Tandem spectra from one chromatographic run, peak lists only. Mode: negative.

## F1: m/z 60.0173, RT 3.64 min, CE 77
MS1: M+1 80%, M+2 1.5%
peak_mz, I
59.9855, 7
60.0173, 1000

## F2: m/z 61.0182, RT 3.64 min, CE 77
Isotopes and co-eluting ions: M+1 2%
peak_mz, I
61.0182, 1000

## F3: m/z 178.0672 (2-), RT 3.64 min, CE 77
peak_mz, I
54.8827, 25
79.9575, 1000
93.9733, 42
163.0441, 29
178.0668, 156
191.0766, 24
298.6282, 21

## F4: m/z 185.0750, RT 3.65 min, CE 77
peak_mz, I
59.0140, 113
79.9575, 706
95.9525, 69
96.9603, 1000
122.9761, 117
185.0750, 38

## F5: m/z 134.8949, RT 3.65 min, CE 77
peak_mz, I
92.0258, 55
99.9261, 125
134.8948, 1000

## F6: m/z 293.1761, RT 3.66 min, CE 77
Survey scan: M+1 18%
peak_mz, I
71.0140, 70
79.9575, 30
96.9603, 50
192.1163, 88
193.1610, 42
220.1470, 535
221.1546, 1000
236.1055, 751
274.8798, 47
293.1795, 49

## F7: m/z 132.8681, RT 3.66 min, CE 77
peak_mz, I
40.9954, 26
41.0145, 21
49.0160, 23
65.0145, 36
91.0299, 26
92.0257, 26
132.8681, 1000

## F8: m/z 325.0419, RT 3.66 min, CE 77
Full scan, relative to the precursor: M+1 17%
peak_mz, I
65.9985, 49
79.9575, 86
106.9060, 33
108.0208, 75
124.1320, 44
151.0264, 1000
158.9664, 42
183.0118, 65

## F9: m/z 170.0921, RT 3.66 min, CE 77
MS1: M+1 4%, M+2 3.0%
peak_mz, I
72.0091, 148
132.8684, 299
134.8658, 1000
153.0655, 351
170.0918, 282

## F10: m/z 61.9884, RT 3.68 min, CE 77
peak_mz, I
45.9935, 75
61.9885, 1000

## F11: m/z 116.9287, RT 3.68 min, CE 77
peak_mz, I
59.0140, 69
81.9700, 37
99.9259, 333
116.9286, 1000

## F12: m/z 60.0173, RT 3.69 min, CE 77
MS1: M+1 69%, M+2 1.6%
peak_mz, I
59.9855, 7
60.0173, 1000

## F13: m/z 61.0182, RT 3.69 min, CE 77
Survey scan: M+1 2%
peak_mz, I
61.0182, 1000

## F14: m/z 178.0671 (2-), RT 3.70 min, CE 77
peak_mz, I
52.3885, 21
69.7518, 23
74.6292, 24
79.9575, 1000
83.2364, 20
94.0998, 20
106.9814, 48
111.6562, 20
162.5232, 24
168.1170, 20
178.0677, 153
191.0766, 32
203.1131, 21
219.1068, 28
233.1228, 26
247.1370, 26
313.4130, 20
320.9619, 23
346.9785, 22

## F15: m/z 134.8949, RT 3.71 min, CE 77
peak_mz, I
89.0244, 39
99.9260, 128
134.8948, 1000

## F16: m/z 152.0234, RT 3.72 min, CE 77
peak_mz, I
41.9986, 770
43.0021, 222
67.0022, 85
108.0132, 67
108.0207, 325
109.0245, 1000

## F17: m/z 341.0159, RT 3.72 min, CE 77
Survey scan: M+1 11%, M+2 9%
peak_mz, I
60.2480, 83
78.7509, 82
103.8372, 96
142.5302, 81
145.7443, 96
151.0264, 1000
180.3055, 93

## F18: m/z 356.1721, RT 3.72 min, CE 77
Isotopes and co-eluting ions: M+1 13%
peak_mz, I
51.5736, 472
52.9688, 486
54.2022, 453
61.9885, 1000
73.4606, 692
86.3239, 500
94.6424, 520
130.9107, 521
134.3502, 507
272.3465, 595
313.5761, 512

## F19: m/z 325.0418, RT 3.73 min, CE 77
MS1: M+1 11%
peak_mz, I
65.9988, 40
79.9577, 35
108.0204, 52
151.0264, 1000
305.0875, 26

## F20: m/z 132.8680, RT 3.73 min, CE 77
peak_mz, I
91.2427, 28
120.1338, 32
132.8681, 1000

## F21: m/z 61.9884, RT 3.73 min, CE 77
peak_mz, I
45.9935, 78
61.9885, 1000

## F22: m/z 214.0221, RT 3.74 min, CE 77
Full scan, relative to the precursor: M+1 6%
peak_mz, I
51.7630, 888
60.9329, 971
74.1090, 973
132.6564, 914
176.4464, 1000

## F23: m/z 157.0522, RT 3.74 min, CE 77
peak_mz, I
59.0138, 1000
157.0525, 204

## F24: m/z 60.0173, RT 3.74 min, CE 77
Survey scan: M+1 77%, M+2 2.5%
peak_mz, I
60.0173, 1000

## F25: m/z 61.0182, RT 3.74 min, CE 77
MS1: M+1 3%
peak_mz, I
61.0182, 1000

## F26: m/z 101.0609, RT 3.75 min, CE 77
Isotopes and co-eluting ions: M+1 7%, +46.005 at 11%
peak_mz, I
94.4132, 101
101.0609, 1000

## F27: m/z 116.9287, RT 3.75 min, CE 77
peak_mz, I
46.3792, 48
63.3284, 39
85.6577, 36
99.9263, 383
100.5820, 36
116.9285, 1000

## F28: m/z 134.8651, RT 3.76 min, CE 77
peak_mz, I
99.9261, 86
134.8656, 1000

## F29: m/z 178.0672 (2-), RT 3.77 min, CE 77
peak_mz, I
54.9590, 26
56.7527, 20
71.4972, 22
79.9575, 1000
80.9659, 24
93.9732, 30
97.2011, 20
106.9813, 39
178.0668, 198
205.0894, 32
219.1059, 51
233.1230, 35
247.1374, 40

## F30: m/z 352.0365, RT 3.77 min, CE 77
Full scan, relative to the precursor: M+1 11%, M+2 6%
peak_mz, I
79.9574, 417
113.8475, 349
200.0041, 1000
247.2846, 377
267.0086, 397
324.8065, 378

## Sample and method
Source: Escherichia coli
Instrument: Thermo Orbitrap Exploris 240
Sample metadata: strain: clinical isolate; time: 0 h; material: bacterial cell pellet; treatment: untreated growth control
Data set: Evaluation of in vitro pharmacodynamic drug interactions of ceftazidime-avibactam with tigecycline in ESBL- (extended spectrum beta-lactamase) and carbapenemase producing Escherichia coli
